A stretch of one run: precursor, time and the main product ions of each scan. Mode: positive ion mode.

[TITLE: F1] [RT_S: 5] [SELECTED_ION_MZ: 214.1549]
85.037   14
88.109   9
101.104   5
112.962   4
113.029   46
113.985   4
127.032   8
127.081   52
128.084   5
131.074   4
133.093   4
140.996   6
155.075   37
172.138   6
172.982   10
173.121   5
179.068   4
197.119   100

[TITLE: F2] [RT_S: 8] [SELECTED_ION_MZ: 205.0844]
58.062   10
88.106   20
103.955   7
104.954   7
118.081   88
145.004   20
146.072   9
149.019   13
162.120   36
162.919   16
163.957   16
169.959   29
170.084   14
170.113   9
175.120   25
187.139   10
188.091   17
205.088   100

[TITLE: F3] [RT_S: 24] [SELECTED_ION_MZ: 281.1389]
57.034   2
61.030   2
69.035   14
71.050   1
83.049   4
85.030   4
91.056   6
99.043   1
105.070   3
107.086   28
111.045   2
119.085   5
129.054   8
133.065   5
135.081   92
147.064   11
199.127   2
281.136   100

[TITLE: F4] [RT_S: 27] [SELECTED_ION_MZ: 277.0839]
96.924   1
98.977   2
109.100   1
115.039   3
129.022   1
154.084   1
157.012   1
157.048   13
195.035   2
199.119   1
203.090   3
219.175   3
221.117   1
231.091   2
235.157   4
249.220   1
260.160   2
277.086   100

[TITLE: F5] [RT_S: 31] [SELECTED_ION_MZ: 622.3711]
105.071   1
203.145   1
208.170   1
219.175   75
236.156   1
267.122   1
310.140   1
387.179   15
404.210   5
437.198   1
622.374   100

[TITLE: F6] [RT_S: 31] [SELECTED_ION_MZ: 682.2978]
119.085   8
135.086   4
268.192   28
281.143   4
283.109   4
296.121   10
387.185   14
404.203   7
409.156   5
415.217   42
432.245   34
437.196   11
438.182   4
438.203   13
453.167   13
454.172   11
622.201   9
682.300   100

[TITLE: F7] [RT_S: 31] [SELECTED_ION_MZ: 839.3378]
425.136   38
453.167   100
839.339   14

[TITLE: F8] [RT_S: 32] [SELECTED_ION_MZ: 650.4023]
119.086   6
135.082   1
203.145   1
219.174   59
236.134   1
281.140   2
387.174   1
415.212   29
432.238   9
437.185   1
453.172   1
650.404   100

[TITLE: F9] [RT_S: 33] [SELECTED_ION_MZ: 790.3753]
105.070   5
121.065   3
267.123   7
281.103   2
369.167   2
387.178   100
404.207   62
415.211   3
432.235   2
437.189   3
438.197   2
453.173   3
454.168   1
790.378   27

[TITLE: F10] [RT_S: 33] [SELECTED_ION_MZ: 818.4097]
105.070   1
119.086   11
135.080   3
267.123   2
281.139   6
295.118   2
387.181   30
397.202   2
404.207   19
415.212   100
432.238   49
818.411   25

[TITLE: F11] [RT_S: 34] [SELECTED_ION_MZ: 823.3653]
409.163   25
437.194   100
823.367   31

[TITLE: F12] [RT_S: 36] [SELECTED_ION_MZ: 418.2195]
91.053   3
92.060   1
108.089   1
117.071   2
118.071   2
119.085   38
120.088   40
121.091   11
122.098   2
133.064   1
135.079   3
136.083   3
282.135   1
284.141   1
401.168   2
401.197   2
401.213   3
418.219   100

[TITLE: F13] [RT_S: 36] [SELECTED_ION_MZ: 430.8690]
83.048   1
105.067   2
111.047   2
119.086   7
120.097   3
129.055   2
133.065   100
135.082   2
151.077   5
187.107   1
279.121   19
280.118   2
297.132   75
395.291   6
413.180   5
414.201   15
415.198   3
415.217   4

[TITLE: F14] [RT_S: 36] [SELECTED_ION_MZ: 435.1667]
107.086   2
108.089   2
119.085   26
120.089   25
121.092   6
122.096   1
135.080   9
136.084   8
137.087   4
138.090   2
183.040   2
229.002   3
282.142   3
283.145   4
284.149   4
417.222   5
418.221   100
435.170   7

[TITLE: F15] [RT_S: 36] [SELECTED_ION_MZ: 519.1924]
102.128   4
103.130   2
119.088   1
416.213   2
437.191   100
453.170   1
459.166   1
459.184   2
478.113   1
478.135   7
519.194   20

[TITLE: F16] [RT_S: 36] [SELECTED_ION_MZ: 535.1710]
206.992   3
437.185   3
437.203   1
449.153   1
453.168   100
475.146   2

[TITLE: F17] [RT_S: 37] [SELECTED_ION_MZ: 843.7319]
412.325   8
415.203   14
428.323   4
429.216   2
429.269   6
429.301   10
432.228   18
433.248   8
437.205   20
453.164   100
454.164   4
455.191   4
456.161   21

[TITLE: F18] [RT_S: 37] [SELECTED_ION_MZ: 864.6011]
119.084   19
120.092   13
297.127   22
415.208   100
415.227   15
416.214   94
417.222   63
431.210   12
432.239   85
433.202   12
433.229   34
433.262   19
434.231   19
434.253   31
448.231   21
450.237   16
453.169   23
864.603   50

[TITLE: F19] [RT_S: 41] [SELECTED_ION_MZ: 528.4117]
114.091   12
119.085   42
133.087   8
135.080   14
206.014   6
248.022   6
260.009   10
281.141   6
290.034   5
327.199   26
334.056   8
394.082   10
415.212   100
468.135   46
475.361   4
493.378   13
511.382   24
528.407   62

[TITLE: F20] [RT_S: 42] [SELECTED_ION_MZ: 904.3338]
319.083   1
415.198   1
415.218   2
453.162   9
454.165   8
473.229   1
489.136   32
489.191   1
489.264   1
489.327   2
490.141   26
490.181   1
490.264   3
507.118   1
868.364   33
904.334   100

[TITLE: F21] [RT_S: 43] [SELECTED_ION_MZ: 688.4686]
119.085   2
212.237   5
257.207   1
273.158   1
274.274   100
281.143   1
283.174   1
304.298   2
371.232   1
415.211   12
432.239   4
437.192   4
438.200   3
459.289   2
503.308   3
639.951   1
671.482   2

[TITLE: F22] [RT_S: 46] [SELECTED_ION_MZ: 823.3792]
409.172   21
437.193   100
455.167   2
823.382   50

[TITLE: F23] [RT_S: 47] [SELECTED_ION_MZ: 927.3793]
319.085   1
379.105   4
453.157   27
513.113   1
513.179   100
513.352   2
867.360   64
927.381   70

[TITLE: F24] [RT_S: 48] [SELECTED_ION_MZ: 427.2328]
59.063   25
88.116   1
95.098   1
102.135   2
109.103   1
119.088   1
131.087   1
284.179   2
313.118   1
363.328   2
391.309   2
391.329   2
392.290   2
409.332   4
410.157   2
410.311   4
410.327   2
427.235   100

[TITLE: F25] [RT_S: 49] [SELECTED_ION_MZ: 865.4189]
433.178   1
434.182   2
437.193   21
451.152   4
451.208   100
453.167   11

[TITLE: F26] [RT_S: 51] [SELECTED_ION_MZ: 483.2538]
69.047   36
119.087   14
284.184   5
331.228   5
402.333   6
402.354   6
412.327   27
415.212   25
419.352   5
420.357   15
423.227   17
429.341   5
430.343   51
447.339   5
448.352   53
465.365   14
466.360   81
483.248   100

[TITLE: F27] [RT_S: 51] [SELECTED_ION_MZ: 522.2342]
260.992   5
265.104   1
337.025   9
385.165   2
393.087   41
437.193   6
449.150   100
460.177   2
466.182   1
505.215   11
522.240   17

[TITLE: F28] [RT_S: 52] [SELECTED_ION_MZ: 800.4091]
119.086   9
135.082   3
173.096   1
201.127   2
219.100   2
251.127   2
281.139   5
304.299   3
313.122   7
369.184   42
386.210   24
397.203   3
399.196   3
415.213   100
416.229   2
432.239   30
783.399   2
800.420   28

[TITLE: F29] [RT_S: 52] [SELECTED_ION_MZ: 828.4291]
119.085   14
135.079   2
199.112   1
207.102   1
217.121   2
247.133   2
263.128   16
281.137   2
397.201   99
414.228   100
415.213   25
432.238   12
437.197   4
438.199   2
460.267   4
828.431   33

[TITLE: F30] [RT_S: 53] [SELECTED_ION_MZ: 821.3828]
407.182   83
437.193   100
453.169   4
821.387   43

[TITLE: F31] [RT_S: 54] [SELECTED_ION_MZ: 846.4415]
119.086   9
135.079   2
281.139   8
295.119   1
397.203   2
415.211   100
432.237   33
846.439   21

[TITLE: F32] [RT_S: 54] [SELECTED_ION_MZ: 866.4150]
408.194   3
415.217   6
433.196   5
435.172   10
437.195   65
438.195   52
451.152   9
451.207   68
451.295   2
452.151   6
452.209   78
453.168   12
454.170   13
460.270   2
470.300   4
481.220   3
482.199   4
866.408   100

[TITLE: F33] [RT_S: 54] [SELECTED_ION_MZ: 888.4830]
111.044   3
119.086   13
161.133   3
261.112   23
263.127   25
323.178   3
397.200   8
415.210   21
432.237   12
437.191   3
438.189   2
439.247   71
456.279   4
457.259   46
473.262   12
474.151   2
474.284   100
888.486   59

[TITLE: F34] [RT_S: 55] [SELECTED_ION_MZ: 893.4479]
419.185   2
437.196   12
479.242   100
479.338   1
495.214   2
496.307   1
497.306   2
509.260   1
893.443   39

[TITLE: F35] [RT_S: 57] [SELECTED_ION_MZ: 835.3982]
407.185   10
419.176   2
419.191   1
420.189   8
421.203   100
437.193   96
438.184   2
438.213   2
439.195   3
449.143   2
450.158   1
451.209   9
453.179   2
537.360   1
835.399   85

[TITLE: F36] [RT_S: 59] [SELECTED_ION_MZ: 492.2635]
59.062   2
88.112   20
102.131   7
184.067   3
251.047   3
307.109   4
363.169   13
407.188   5
411.094   5
419.235   17
432.239   3
433.233   2
474.310   6
474.361   7
475.234   7
475.298   20
475.369   4
492.259   100

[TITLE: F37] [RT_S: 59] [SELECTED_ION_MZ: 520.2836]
88.112   11
119.086   1
165.029   1
184.074   2
217.097   7
235.109   1
241.060   1
315.136   2
353.192   2
417.217   3
438.195   4
447.166   11
479.120   1
502.330   2
502.383   1
503.231   100
503.299   3
520.279   45

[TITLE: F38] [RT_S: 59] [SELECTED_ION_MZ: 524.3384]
88.113   3
165.032   1
275.068   1
313.123   1
321.032   2
331.131   11
339.034   2
377.090   6
387.190   5
395.101   34
433.151   5
451.164   100
489.363   2
507.228   11
507.364   3
515.841   1
524.341   16

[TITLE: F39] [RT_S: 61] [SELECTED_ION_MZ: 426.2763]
88.114   46
100.118   1
102.130   3
117.073   1
133.060   1
133.086   1
149.022   1
246.152   1
293.212   1
304.906   1
313.138   2
313.154   1
390.342   3
391.311   1
409.204   4
409.309   9
409.326   3
426.275   100

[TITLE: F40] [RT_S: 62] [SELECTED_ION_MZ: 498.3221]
100.114   23
102.128   100
119.084   9
265.146   13
283.178   20
316.897   12
372.966   20
399.207   7
417.379   7
427.320   7
438.194   36
438.222   8
445.308   7
445.343   12
480.312   9
481.180   16
481.357   30
481.380   34

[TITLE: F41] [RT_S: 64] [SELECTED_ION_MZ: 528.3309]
88.114   23
89.061   7
133.086   16
177.111   11
229.217   5
273.241   4
279.233   6
349.315   4
371.228   34
387.254   6
391.351   4
457.362   7
467.362   4
475.371   15
493.392   28
511.267   7
511.388   88
528.333   100

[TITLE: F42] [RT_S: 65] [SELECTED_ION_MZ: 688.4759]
133.085   5
177.112   2
256.261   1
274.274   100
292.230   1
309.185   2
415.251   2
459.272   4
503.304   11
671.261   1
671.488   2

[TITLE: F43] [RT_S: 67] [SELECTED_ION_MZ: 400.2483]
88.113   100
102.129   5
119.086   5
133.064   35
135.082   3
187.109   8
208.098   2
231.099   3
233.116   38
249.114   15
271.152   7
337.184   14
347.260   4
365.309   8
382.316   3
383.184   24
383.277   7
400.246   50

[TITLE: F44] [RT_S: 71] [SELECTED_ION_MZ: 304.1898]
58.070   4
69.034   4
79.055   3
91.057   11
107.049   24
111.113   8
113.060   51
135.080   100
135.112   6
136.026   3
193.123   31
199.173   6
212.236   8
231.088   3
269.215   8
287.121   3
287.143   6
287.164   34

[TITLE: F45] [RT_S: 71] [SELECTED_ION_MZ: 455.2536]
59.063   44
119.086   9
133.062   2
279.117   1
303.173   1
304.155   1
305.177   3
332.325   3
391.352   5
395.341   2
395.358   3
401.339   8
414.276   2
419.356   7
437.177   1
437.366   1
438.330   3
455.253   100

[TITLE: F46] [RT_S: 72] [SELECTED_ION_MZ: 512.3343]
88.111   4
100.111   4
133.085   5
177.116   5
184.073   8
239.143   4
327.202   29
431.382   5
441.376   6
459.377   21
467.370   3
477.346   3
477.394   25
494.395   4
495.247   4
495.387   7
495.404   21
512.340   100

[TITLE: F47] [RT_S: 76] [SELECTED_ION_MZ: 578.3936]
104.107   2
184.073   12
395.103   1
451.165   4
502.325   6
520.339   100
561.275   3
578.387   18

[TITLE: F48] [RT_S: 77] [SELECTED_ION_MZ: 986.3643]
483.248   1
520.339   1
542.321   15
543.318   5
544.338   5
566.316   2
572.335   1
616.174   100
986.365   31

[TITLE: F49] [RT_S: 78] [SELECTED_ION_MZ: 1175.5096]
435.121   2
803.311   5
804.311   16
805.309   100
1175.499   43

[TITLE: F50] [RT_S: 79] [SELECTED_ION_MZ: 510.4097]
109.104   5
277.211   7
283.174   7
327.208   9
333.248   6
343.271   11
361.265   6
365.273   5
405.388   5
411.203   9
415.360   10
429.365   9
433.371   13
439.348   21
457.366   61
469.156   15
475.375   100
493.388   97

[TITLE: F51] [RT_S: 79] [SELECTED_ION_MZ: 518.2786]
86.098   5
88.076   3
88.113   52
119.085   4
146.982   22
257.250   4
313.273   32
415.214   10
427.212   4
459.249   100
473.195   5
501.268   4

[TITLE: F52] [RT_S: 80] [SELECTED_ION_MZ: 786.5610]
104.108   6
184.076   4
332.331   100
400.341   4
403.230   3
502.234   3
502.256   6
542.315   11
542.345   4
543.310   3
543.333   6
558.288   18
680.274   2
725.292   3
769.395   4
786.562   23

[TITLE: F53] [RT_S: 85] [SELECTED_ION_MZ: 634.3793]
88.112   9
133.085   5
177.113   4
191.113   2
215.139   3
232.161   4
247.207   4
291.232   9
403.230   5
425.210   3
491.278   3
518.313   3
546.360   2
547.354   4
574.341   2
617.177   7
617.422   40
634.370   100

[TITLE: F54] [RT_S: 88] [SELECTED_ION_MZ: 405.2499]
129.018   74
130.021   37
131.023   29
139.002   42
140.005   25
157.013   30
158.017   23
159.018   24
185.080   65
186.084   61
187.086   63
219.040   27
260.156   32
261.159   42
275.101   40
330.164   32
331.166   100
363.229   67

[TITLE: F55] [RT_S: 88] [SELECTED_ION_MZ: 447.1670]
147.114   3
177.032   2
223.054   6
259.011   9
267.162   59
268.175   2
279.118   4
285.165   5
327.185   17
327.220   8
335.181   3
335.193   4
387.198   4
387.244   4
391.103   11
411.322   6
429.346   6
447.170   100

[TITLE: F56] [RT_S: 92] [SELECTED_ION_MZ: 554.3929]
104.108   2
184.073   12
478.328   7
496.339   100
554.392   15

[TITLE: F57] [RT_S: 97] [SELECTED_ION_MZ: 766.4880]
104.109   3
282.278   1
437.204   2
459.248   26
460.244   7
460.270   2
461.261   3
496.344   3
496.363   2
518.322   100
519.323   46
520.336   1
599.296   1
706.293   1
707.330   2
708.436   1
749.496   1
766.483   39

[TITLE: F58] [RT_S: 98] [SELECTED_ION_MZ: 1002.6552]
104.109   3
459.251   3
492.325   3
496.334   6
518.323   59
519.317   7
520.324   3
522.351   6
532.337   7
534.296   24
544.337   15
545.335   4
568.331   3
616.154   3
616.197   5
982.453   2
991.661   8
1002.652   100

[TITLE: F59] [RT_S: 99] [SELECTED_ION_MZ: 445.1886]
59.064   1
83.049   1
147.118   1
159.082   1
205.039   1
213.171   1
215.140   2
223.051   11
241.066   1
257.032   3
271.202   5
279.114   5
297.126   2
333.067   8
335.175   4
385.174   1
389.129   24
445.190   100

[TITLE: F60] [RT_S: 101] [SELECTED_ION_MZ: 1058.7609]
104.107   1
459.247   7
485.264   2
517.357   1
518.321   98
519.322   5
520.325   3
522.349   3
532.337   3
544.340   25
545.349   3
1058.759   100

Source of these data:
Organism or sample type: Homo sapiens
Run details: material: plasma; method: reversed-phase LC-MS, positive mode, QTOF; treatment: peak exercise; clinical group: scleroderma, high risk, normal pulmonary pressures
Title: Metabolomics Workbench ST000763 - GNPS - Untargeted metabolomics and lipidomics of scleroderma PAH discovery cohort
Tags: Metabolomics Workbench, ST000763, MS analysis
